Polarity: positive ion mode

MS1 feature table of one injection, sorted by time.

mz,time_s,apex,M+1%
537.516,957,5.3e1,-
397.289,957,4.7e1,-
625.656,957,4.2e1,-
663.658,957,4.1e1,-
407.333,957,3.6e1,-
626.652,957,3.3e1,-
145.953,957,2.8e1,-
129.986,957,2.3e1,-
436.368,957,2.2e1,-
560.520,957,6.7e1,-
553.554,957,5.3e1,-
570.497,957,3.6e1,-
584.605,957,3.4e1,-
490.441,957,2.1e1,-
498.889,957,1.5e1,-
658.613,958,6.4e1,-
678.687,958,6.3e1,-
577.552,958,6.0e1,-
182.967,958,4.9e1,-
441.319,958,4.9e1,-
525.517,958,4.5e1,-
541.552,958,4.2e1,-
692.695,958,4.1e1,-
665.674,958,3.4e1,-
730.723,958,1.9e1,-
479.437,958,1.4e1,-
719.710,958,1.4e1,-
469.931,958,1.3e1,-
682.716,958,1.1e1,-
680.705,958,3.4e1,-
100.012,958,2.1e1,-
554.420,958,1.3e1,-
458.463,958,1.3e1,-
482.463,959,4.4e1,-
223.991,959,3.8e1,-
670.639,959,3.7e1,-
509.478,959,2.8e1,-
492.456,959,2.7e1,-
513.511,959,2.6e1,-
668.596,959,2.0e1,-
430.444,959,1.2e1,-
593.579,959,6.8e1,-
605.582,959,6.4e1,-
551.533,959,6.3e1,-
591.566,959,6.3e1,-
140.992,959,5.5e1,-
338.341,959,5.2e1,-
186.983,959,3.3e1,-
486.503,959,2.6e1,-
559.510,959,2.2e1,-
697.635,959,1.8e1,-
355.280,959,1.8e1,-
674.664,960,5.9e1,-
595.590,960,5.7e1,-
642.592,960,5.6e1,-
498.497,960,5.6e1,37
666.677,960,4.6e1,-
649.634,960,4.3e1,-
670.626,960,3.7e1,-
494.472,960,4.9e1,-
603.569,960,4.3e1,-
528.540,960,3.6e1,-
497.487,960,2.6e1,-
468.451,960,2.2e1,-
693.701,960,2.2e1,-
476.411,960,1.8e1,-
136.020,960,1.8e1,-
483.466,960,1.8e1,-
453.784,960,1.2e1,-
112.110,960,1.1e1,-
565.557,961,6.0e1,-
397.294,961,5.2e1,-
637.644,961,5.0e1,-
549.514,961,4.7e1,-
494.464,961,4.6e1,-
704.693,961,4.1e1,-
430.905,961,3.0e1,-
673.646,961,2.6e1,-
728.699,961,2.3e1,-
641.591,961,1.7e1,-
619.590,961,5.3e1,-
635.616,961,4.6e1,-
383.303,961,3.6e1,-
615.569,961,3.0e1,-
712.674,961,2.5e1,-
512.514,962,6.1e1,-
583.598,962,5.1e1,-
399.306,962,3.2e1,-
658.615,962,5.7e1,-
688.677,962,5.2e1,55
563.526,962,4.6e1,-
498.907,962,1.9e1,-
571.469,962,1.7e1,-
731.715,962,1.5e1,-
165.987,962,1.2e1,-
676.678,963,5.5e1,-
549.525,963,5.0e1,-
569.576,963,5.0e1,-
532.474,963,4.5e1,-
561.516,963,4.1e1,-
714.685,963,3.1e1,-
698.658,963,2.7e1,-
103.959,963,2.5e1,-
719.710,963,2.2e1,-
401.940,963,1.3e1,-
644.615,963,6.6e1,-
567.560,963,6.6e1,-
619.603,963,5.9e1,-
617.580,963,4.6e1,-
640.579,963,3.4e1,-
628.585,964,5.9e1,-
145.959,964,4.2e1,-
649.642,964,4.0e1,-
703.696,964,2.7e1,-
466.430,964,2.1e1,-
614.570,965,5.9e1,-
546.498,965,5.8e1,-
702.698,965,3.8e1,-
514.524,965,3.3e1,-
492.460,965,3.1e1,-
726.689,965,2.3e1,-
584.485,965,2.1e1,-
730.714,965,2.0e1,-
456.448,965,1.9e1,-
651.655,965,5.2e1,-
700.675,965,4.8e1,-
140.998,965,4.4e1,-
691.682,965,3.2e1,-
659.636,965,3.1e1,-
100.014,965,2.3e1,-
726.712,965,2.0e1,-
516.441,965,1.8e1,-
149.937,965,1.4e1,-
567.571,966,6.6e1,-
666.665,966,5.0e1,-
494.464,966,4.1e1,-
718.718,966,3.4e1,-
136.024,966,1.7e1,-
631.598,966,4.9e1,-
656.608,966,4.8e1,-
542.557,966,4.5e1,-
670.624,966,4.5e1,-
663.664,966,4.0e1,-
103.957,966,3.0e1,-
509.475,966,3.0e1,-
754.731,966,1.2e1,-
664.659,967,6.7e1,-
510.501,967,6.3e1,-
441.324,967,2.5e1,-
556.467,967,2.0e1,-
115.963,967,1.5e1,-
115.087,967,1.2e1,-
197.975,967,1.1e1,-
678.671,967,4.8e1,-
647.632,967,4.7e1,-
535.500,967,4.5e1,-
686.653,967,4.4e1,-
511.507,967,3.6e1,-
492.450,967,2.7e1,-
614.564,968,6.4e1,-
642.597,968,6.0e1,-
534.493,968,5.5e1,-
686.670,968,4.9e1,-
265.962,968,3.7e1,-
679.693,968,2.3e1,-
469.917,968,1.8e1,-
512.519,968,6.6e1,-
581.572,968,5.7e1,-
609.618,968,5.7e1,-
525.523,968,3.3e1,-
470.470,968,2.8e1,-
626.569,968,2.2e1,-
436.379,968,1.1e1,-
597.624,969,3.9e1,-
140.996,969,3.8e1,-
514.531,969,3.0e1,-
495.481,969,2.3e1,-
456.457,969,1.9e1,-
249.917,969,1.8e1,-
664.673,969,6.7e1,-
593.584,969,6.4e1,-
546.504,969,5.1e1,-
633.608,969,4.7e1,-
482.472,969,4.0e1,-
589.546,969,3.8e1,-
504.462,969,2.8e1,-
693.693,969,2.5e1,-
566.878,969,2.4e1,-
140.963,969,1.6e1,-
499.387,969,1.3e1,-
579.569,970,6.2e1,-
544.490,970,3.3e1,-
521.484,970,2.7e1,-
657.617,970,2.7e1,-
383.295,970,2.6e1,-
142.986,970,2.2e1,-
481.447,970,1.8e1,-
678.684,970,6.5e1,-
664.665,970,5.9e1,-
600.548,970,5.0e1,-
601.539,970,3.3e1,-
619.442,970,1.9e1,-
430.912,971,4.2e1,-
556.580,971,3.6e1,-
643.583,971,3.1e1,-
483.477,971,2.1e1,-
685.428,971,1.9e1,-
115.083,971,1.4e1,-
283.228,971,1.1e1,-
558.502,971,4.2e1,-
549.515,971,4.2e1,-
675.669,971,3.3e1,-
541.544,971,3.1e1,-
518.467,971,2.7e1,-
223.986,971,2.2e1,-
464.426,971,1.4e1,-
170.097,971,1.3e1,-
217.112,971,1.3e1,-
572.525,972,4.5e1,-
505.461,972,1.5e1,-
158.966,972,5.4e1,-
498.499,972,5.3e1,42
561.513,972,4.5e1,-
601.553,972,3.4e1,-
523.508,972,3.2e1,-
520.486,973,5.9e1,-
587.536,973,3.9e1,-
651.651,973,3.8e1,-
559.499,973,3.2e1,-
716.708,973,3.1e1,-
397.299,973,2.5e1,-
393.299,973,1.8e1,-
341.261,973,1.8e1,-
717.699,973,1.8e1,-
750.717,973,1.3e1,-
551.532,973,5.5e1,-
546.497,973,5.3e1,-
680.692,973,4.7e1,-
647.623,973,4.7e1,-
597.612,973,4.4e1,-
702.700,973,4.2e1,-
537.519,973,4.1e1,-
140.994,973,3.9e1,-
500.520,973,2.7e1,-
486.507,973,2.0e1,-
149.932,973,1.5e1,-
506.468,974,3.8e1,-
511.501,974,3.3e1,-
493.456,974,1.8e1,-
112.515,974,1.5e1,-
565.552,974,6.2e1,-
628.580,974,5.4e1,-
430.915,974,5.4e1,-
600.546,974,5.0e1,-
539.530,974,5.0e1,-
704.702,974,3.4e1,-
677.668,974,3.2e1,-
625.648,974,3.0e1,-
530.475,974,2.4e1,-
217.100,974,1.1e1,-
658.628,975,6.8e1,-
678.676,975,5.7e1,-
684.638,975,3.3e1,64
558.496,975,3.0e1,-
495.461,975,2.3e1,-
503.423,975,1.3e1,-
739.685,975,1.3e1,-
674.650,975,5.6e1,-
656.613,975,4.4e1,-
631.584,975,3.6e1,-
478.449,975,2.4e1,-
147.931,975,1.4e1,-
306.901,975,1.2e1,-
635.626,976,5.3e1,-
615.550,976,4.4e1,-
635.145,976,3.1e1,-
487.361,976,2.8e1,-
483.485,976,1.5e1,-
666.677,976,5.9e1,-
520.474,976,5.0e1,-
623.628,976,4.9e1,-
572.517,976,4.7e1,-
634.155,976,3.7e1,-
573.510,976,3.3e1,-
716.696,976,3.1e1,-
667.708,976,3.0e1,-
691.686,976,2.8e1,-
587.542,976,2.3e1,-
478.435,976,1.7e1,-
115.088,976,1.5e1,-
621.614,977,6.7e1,-
635.637,977,6.7e1,-
658.611,977,6.5e1,-
569.587,977,4.7e1,-
583.592,977,4.3e1,-
575.536,977,4.1e1,-
105.955,977,1.4e1,-
607.591,977,6.1e1,-
597.606,977,3.9e1,-
675.651,977,3.7e1,-
434.330,977,3.2e1,-
541.548,977,3.0e1,-
714.676,977,2.9e1,-
707.720,977,1.4e1,-
586.519,978,5.1e1,-
182.969,978,2.6e1,-
585.510,978,2.4e1,-
655.590,978,2.2e1,-
724.671,978,1.7e1,-
719.725,978,1.6e1,-
496.484,978,5.2e1,-
547.490,978,3.0e1,-
512.516,979,5.5e1,-
619.585,979,5.4e1,-
674.662,979,5.2e1,-
621.603,979,5.0e1,-
672.635,979,4.7e1,-
611.628,979,3.6e1,-
651.661,979,3.4e1,-
527.535,979,2.6e1,-
584.628,979,1.7e1,-
663.666,979,3.9e1,-
671.619,979,2.8e1,-
531.466,979,2.4e1,-
393.301,979,1.6e1,-
565.554,980,5.6e1,-
593.586,980,5.3e1,-
603.567,980,4.9e1,-
686.647,980,4.0e1,-
643.594,980,2.4e1,-
457.347,980,1.8e1,-
472.333,980,1.6e1,-
676.666,980,6.7e1,-
560.516,980,6.5e1,-
532.477,980,5.1e1,-
656.602,980,4.6e1,-
413.275,980,3.2e1,-
129.987,980,2.6e1,-
551.529,981,5.0e1,-
674.646,981,4.4e1,-
575.530,981,4.2e1,-
702.684,981,3.4e1,-
362.930,981,3.3e1,-
694.708,981,2.9e1,-
521.475,981,2.6e1,-
486.502,981,2.1e1,-
456.461,981,1.8e1,-
102.130,981,1.5e1,-
158.963,981,6.4e1,-
598.633,981,2.9e1,-
141.000,981,2.7e1,-
644.610,982,6.6e1,-
638.643,982,6.2e1,-
567.563,982,4.7e1,-
553.559,982,4.7e1,-
523.498,982,3.8e1,-
443.336,982,3.0e1,-
545.470,982,2.7e1,-
557.590,982,1.8e1,-
136.020,982,1.7e1,-
369.286,982,1.6e1,-
740.719,982,1.5e1,-
401.296,982,1.1e1,-
581.575,982,6.0e1,-
146.983,982,4.5e1,-
645.605,982,3.3e1,-
584.606,982,2.7e1,-
673.641,982,2.6e1,-
720.731,982,2.6e1,-
407.320,982,2.3e1,-
717.692,982,2.2e1,-
186.986,982,1.7e1,-
170.098,982,1.7e1,-
485.498,982,1.5e1,-
579.570,983,5.9e1,-
537.515,983,5.3e1,-
649.636,983,4.4e1,-
732.747,983,2.7e1,-
514.526,983,2.7e1,-
452.798,983,1.9e1,-
605.884,983,1.2e1,-
633.597,983,5.8e1,-
688.671,983,5.0e1,-
511.502,983,3.5e1,-
484.487,983,3.3e1,-
654.587,983,2.7e1,-
115.089,983,1.9e1,-
607.599,984,6.6e1,-
441.345,984,6.3e1,-
660.647,984,5.6e1,-
698.664,984,3.1e1,-
469.933,984,2.0e1,-
457.331,984,1.7e1,-
472.486,984,1.4e1,-
526.539,984,6.3e1,-
678.682,984,5.5e1,-
577.549,984,5.1e1,-
668.636,984,3.8e1,-
523.503,984,3.7e1,-
629.571,984,3.4e1,-
